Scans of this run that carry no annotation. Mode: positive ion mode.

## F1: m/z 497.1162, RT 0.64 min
m/z: 84.0440 114.0410 130.0484 131.0493 136.0618 137.0644 142.0852 175.0564 177.0329 184.0979 231.0416 259.1109 261.1286 288.0634 293.1009 306.0759 335.0859 348.0712 428.0374 437.1523 438.1573 439.1498
Intensity: 0.03 0.03 0.08 0.05 1.00 0.07 0.05 0.04 0.15 0.04 0.07 0.04 0.11 0.04 0.11 0.03 0.04 0.17 0.08 0.18 0.04 0.04

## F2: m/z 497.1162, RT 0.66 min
m/z: 130.0502 136.0618 137.0626 142.0850 159.0585 175.0521 177.0321 184.0937 231.0447 243.0432 259.1113 261.1292 288.0658 293.1000 294.1047 334.1255 335.0795 348.0712 428.0348 437.1552 438.1553 464.1312
Intensity: 0.08 1.00 0.06 0.03 0.05 0.03 0.19 0.04 0.05 0.03 0.04 0.09 0.04 0.10 0.03 0.03 0.03 0.17 0.06 0.16 0.04 0.03

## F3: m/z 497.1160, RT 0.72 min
m/z: 130.0487 131.0456 136.0617 137.0641 142.0854 159.0591 175.0556 177.0331 184.0972 231.0448 243.0459 261.1275 292.0895 293.0985 306.0718 334.1264 335.0834 348.0708 349.0702 428.0360 437.1537 438.1545
Intensity: 0.10 0.03 1.00 0.08 0.03 0.05 0.03 0.17 0.05 0.05 0.02 0.08 0.03 0.09 0.03 0.03 0.05 0.17 0.03 0.07 0.14 0.06

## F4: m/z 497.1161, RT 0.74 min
m/z: 84.0455 130.0501 131.0477 136.0620 137.0644 142.0850 159.0610 175.0536 177.0331 184.0972 231.0454 259.1125 261.1273 288.0645 293.1016 306.0718 334.1259 335.0844 348.0714 428.0366 437.1519 438.1601
Intensity: 0.03 0.09 0.03 1.00 0.08 0.04 0.04 0.03 0.16 0.05 0.06 0.04 0.09 0.03 0.08 0.02 0.04 0.04 0.15 0.07 0.17 0.03

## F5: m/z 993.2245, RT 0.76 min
m/z: 159.0589 177.0341 250.0934 306.0742 335.0829 341.0941 348.0723 419.1071 437.1523 438.1577 464.1287 465.1301 517.1225 548.1871 566.1951 567.1987 568.1916 601.1422 646.1600 647.1641 864.1835 993.2247
Intensity: 0.05 0.07 0.11 0.09 0.04 0.04 0.12 0.08 0.21 0.05 0.30 0.09 0.06 0.06 1.00 0.29 0.12 0.04 0.22 0.07 0.05 0.41

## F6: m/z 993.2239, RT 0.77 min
m/z: 159.0577 177.0324 250.0933 306.0755 335.0859 348.0693 419.1042 437.1546 438.1555 464.1288 465.1287 503.1595 517.1157 548.1830 566.1946 567.1978 568.1925 601.1376 646.1620 647.1656 864.1760 993.2250
Intensity: 0.07 0.07 0.08 0.08 0.05 0.08 0.08 0.21 0.06 0.27 0.07 0.05 0.05 0.08 1.00 0.25 0.10 0.04 0.21 0.05 0.09 0.38

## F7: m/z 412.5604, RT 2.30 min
m/z: 136.0620 137.0593 154.9377 162.0414 172.9536 281.1007 335.0661 359.0633 379.0168 397.0200
Intensity: 1.00 0.04 0.03 0.33 0.03 0.23 0.06 0.05 0.05 0.09

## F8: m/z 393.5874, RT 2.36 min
m/z: 97.0275 98.9846 136.0618 137.0642 159.0893 172.0875 178.0712 184.0882 198.0694 198.1043 214.0739 216.0297 216.0770 232.0839 236.1178 243.0879 244.0889 334.1003 341.1262 342.1266 359.1365 360.1380
Intensity: 0.02 0.02 1.00 0.10 0.02 0.04 0.06 0.02 0.03 0.04 0.03 0.03 0.07 0.06 0.03 0.20 0.03 0.03 0.13 0.03 0.10 0.03

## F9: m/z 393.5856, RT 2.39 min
m/z: 97.0284 136.0617 137.0637 148.0608 159.0921 172.0872 175.0880 178.0725 198.1041 200.0819 214.0750 216.0775 232.0843 243.0883 244.0935 254.1279 323.1161 334.0940 341.1263 348.0673 350.0896 359.1337
Intensity: 0.04 1.00 0.06 0.02 0.02 0.05 0.02 0.06 0.02 0.03 0.03 0.04 0.06 0.20 0.02 0.02 0.02 0.03 0.09 0.02 0.02 0.09

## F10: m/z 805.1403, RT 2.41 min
m/z: 136.0647 250.0934 348.0730 359.1340 439.0967 440.1035 461.0824 462.0835 479.0959 559.0579 560.0612 644.0128 655.0759 673.0908
Intensity: 0.06 0.23 0.09 0.03 0.07 0.04 1.00 0.13 0.08 0.18 0.04 0.06 0.04 0.04

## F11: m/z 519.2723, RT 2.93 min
m/z: 114.0931 136.0734 142.0850 155.0818 157.0977 194.0418 201.0637 212.0538 237.0789 258.0852 263.0722 281.0750 297.0519 304.0721 305.0732 315.0596 338.0967 387.1136 475.1264 476.1277 477.1241 519.2706
Intensity: 0.05 0.09 0.05 0.06 0.05 0.07 0.10 0.05 0.07 0.05 0.04 0.05 0.09 0.38 0.07 0.11 0.16 0.05 1.00 0.25 0.07 0.13

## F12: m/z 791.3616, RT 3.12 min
m/z: 136.0758 148.0600 193.0978 221.0924 237.1345 245.0784 263.0891 330.1686 331.1473 349.1642 350.1376 351.1769 391.1980 392.1314 448.2288 548.2315 561.3099 562.2750 563.2698 663.2622 772.4083 773.4142
Intensity: 0.87 0.24 0.24 0.21 0.23 0.28 0.58 0.26 0.25 0.37 0.19 0.27 0.20 0.26 0.34 0.19 0.44 0.64 0.20 0.28 1.00 0.43

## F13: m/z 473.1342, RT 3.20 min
m/z: 86.0978 108.0446 110.0717 122.0602 124.0425 127.0416 129.1020 145.0508 155.0820 156.0098 156.0771 157.0782 218.0240 236.0342 244.1027 253.0927 286.0944 311.0797 318.0666 353.0901 354.0950 473.1317
Intensity: 0.10 0.42 0.11 0.07 0.13 0.12 0.10 0.09 0.08 0.29 0.98 0.10 0.23 0.08 0.12 0.07 0.36 0.41 0.33 0.58 0.24 1.00

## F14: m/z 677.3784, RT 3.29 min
m/z: 86.0970 110.0722 120.0822 129.1001 175.1214 183.1502 199.0711 201.1252 211.1450 217.0819 266.1567 373.1309 379.2337 498.3379 499.3374 504.2917 504.7957 565.3371 677.3785
Intensity: 0.08 0.04 0.03 0.03 0.12 0.04 0.09 0.05 0.03 0.04 0.05 0.03 0.07 0.08 0.03 0.07 0.04 0.09 1.00

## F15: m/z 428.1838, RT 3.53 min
m/z: 120.0830 180.0995 281.1230 371.2068 410.1695 428.1832
Intensity: 0.05 0.09 0.07 0.05 0.27 1.00

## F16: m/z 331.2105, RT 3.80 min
m/z: 109.1023 127.1106 149.0588 329.1942 331.2104
Intensity: 0.08 0.03 0.07 0.12 1.00

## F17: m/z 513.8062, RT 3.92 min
m/z: 80.0543 89.0598 102.0637 126.0230 133.0852 144.0781 155.0975 177.1134 208.0646 221.1374 262.1268 319.2349 337.2571 462.2653 491.7547
Intensity: 0.15 0.50 0.11 0.23 1.00 0.18 0.12 0.45 0.14 0.24 0.13 0.13 0.15 0.22 0.11

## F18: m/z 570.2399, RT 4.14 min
m/z: 500.2467 518.2626 552.2293 570.2409
Intensity: 0.06 0.04 0.11 1.00

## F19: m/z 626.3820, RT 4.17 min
m/z: 136.0732 331.9432 332.9606 351.9602 353.9559 394.9723 414.9851 415.9742 456.9882 476.0002 476.9908 477.9956 478.9962 540.0108 541.0117 542.0104 559.0226 622.0257 623.0317 624.0353 624.3015
Intensity: 0.01 0.01 0.01 0.02 0.01 0.02 0.01 0.02 0.03 0.01 0.03 0.03 0.05 0.02 0.13 0.03 0.07 0.04 1.00 0.30 0.01

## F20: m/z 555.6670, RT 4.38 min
m/z: 124.0818 133.0864 148.0040 300.2783 337.2522 464.2834 484.2492 500.2146 501.2219 502.2607 518.2195 519.2191 520.2368 524.2407 536.2343 537.2392 538.2369 539.2493 540.2296
Intensity: 0.08 0.18 0.12 0.07 0.08 0.10 0.14 0.16 0.08 0.09 0.40 0.11 0.07 0.10 1.00 0.30 0.09 0.11 0.08

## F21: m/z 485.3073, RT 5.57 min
m/z: 301.9962 483.2962 485.3091
Intensity: 0.05 0.14 1.00

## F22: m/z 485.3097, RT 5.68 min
m/z: 483.2953 485.3101
Intensity: 0.11 1.00

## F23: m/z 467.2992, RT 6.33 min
m/z: 329.2032 465.2825 467.2993
Intensity: 0.04 0.24 1.00

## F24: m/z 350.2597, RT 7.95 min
m/z: 81.0706 83.0876 85.1013 95.0878 109.1019 112.0296 112.9913 121.0339 131.0033 149.0136 167.0217 195.1772 223.0507 231.1415 295.1968 313.2070 313.2768 314.2092 314.2779 331.2178 332.2205 333.2111
Intensity: 0.09 0.04 0.05 0.08 0.04 0.15 0.05 0.04 0.27 0.42 0.10 0.05 0.20 0.06 0.29 0.58 0.07 0.12 0.04 1.00 0.25 0.06

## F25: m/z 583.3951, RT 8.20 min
m/z: 313.1980 563.3889 581.3663 583.3958
Intensity: 0.03 0.04 0.06 1.00

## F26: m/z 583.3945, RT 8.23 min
m/z: 447.2893 583.3950
Intensity: 0.03 1.00

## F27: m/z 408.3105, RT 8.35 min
m/z: 81.0194 94.0266 108.0427 113.0097 122.0591 136.0722 138.0524 150.0902 152.0698 164.1059 178.1228 179.1267 192.1344 206.1545 220.1692 221.1755 236.1642 248.1587 250.1792 251.1819 266.1724 267.1781
Intensity: 0.10 0.14 0.09 0.06 0.05 0.13 0.03 0.14 0.05 0.21 0.37 0.04 0.11 0.13 0.03 0.04 0.07 0.08 1.00 0.15 0.28 0.04

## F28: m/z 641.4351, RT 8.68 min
m/z: 117.0904 233.1725 447.2949 641.4362
Intensity: 0.03 0.03 0.05 1.00

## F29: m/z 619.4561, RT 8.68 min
m/z: 269.9369 270.9861 289.9438 290.9239 291.9398 331.9549 333.9516 351.9602 371.9709 393.9714 395.9685 411.9781 413.9752 415.9731 455.9878 457.9865 475.9961 477.9904 478.9840 540.0076 541.0157 558.0170
Intensity: 0.04 0.03 0.06 0.03 0.03 0.10 0.03 0.06 0.03 0.15 0.03 0.03 0.13 0.10 0.16 0.08 0.15 0.37 0.03 1.00 0.06 0.27

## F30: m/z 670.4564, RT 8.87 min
m/z: 283.2590 311.3019 447.2926 670.4590
Intensity: 0.03 0.02 0.05 1.00

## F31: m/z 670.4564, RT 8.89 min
m/z: 311.2961 447.2952 668.5192 670.4577
Intensity: 0.05 0.05 0.03 1.00

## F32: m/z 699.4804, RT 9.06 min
m/z: 384.3226 389.2498 447.2964 505.3355 699.4792
Intensity: 0.04 0.04 0.04 0.04 1.00

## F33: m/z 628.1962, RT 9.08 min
m/z: 73.0470 149.0440 223.0632 224.0672 225.0447 266.9976 281.0540 285.0125 286.0142 287.0065 299.0634 300.0630 301.0562 355.0712 356.0725 357.0756 359.0310 360.0294 371.1035 372.1015 373.0891 625.0336
Intensity: 0.12 0.07 0.45 0.07 0.24 0.06 0.11 0.38 0.10 0.06 0.43 0.20 0.07 1.00 0.29 0.19 0.29 0.09 0.18 0.09 0.05 0.08

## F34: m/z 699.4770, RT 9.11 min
m/z: 311.2935 384.3311 389.2550 699.4789
Intensity: 0.06 0.09 0.05 1.00

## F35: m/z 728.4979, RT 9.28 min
m/z: 447.3015 505.3333 725.4869 728.4987
Intensity: 0.04 0.04 0.04 1.00

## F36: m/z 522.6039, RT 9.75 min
m/z: 190.9039 507.4268 522.6000
Intensity: 0.04 0.04 1.00

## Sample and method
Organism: Mus musculus
Instrument: impact
Method: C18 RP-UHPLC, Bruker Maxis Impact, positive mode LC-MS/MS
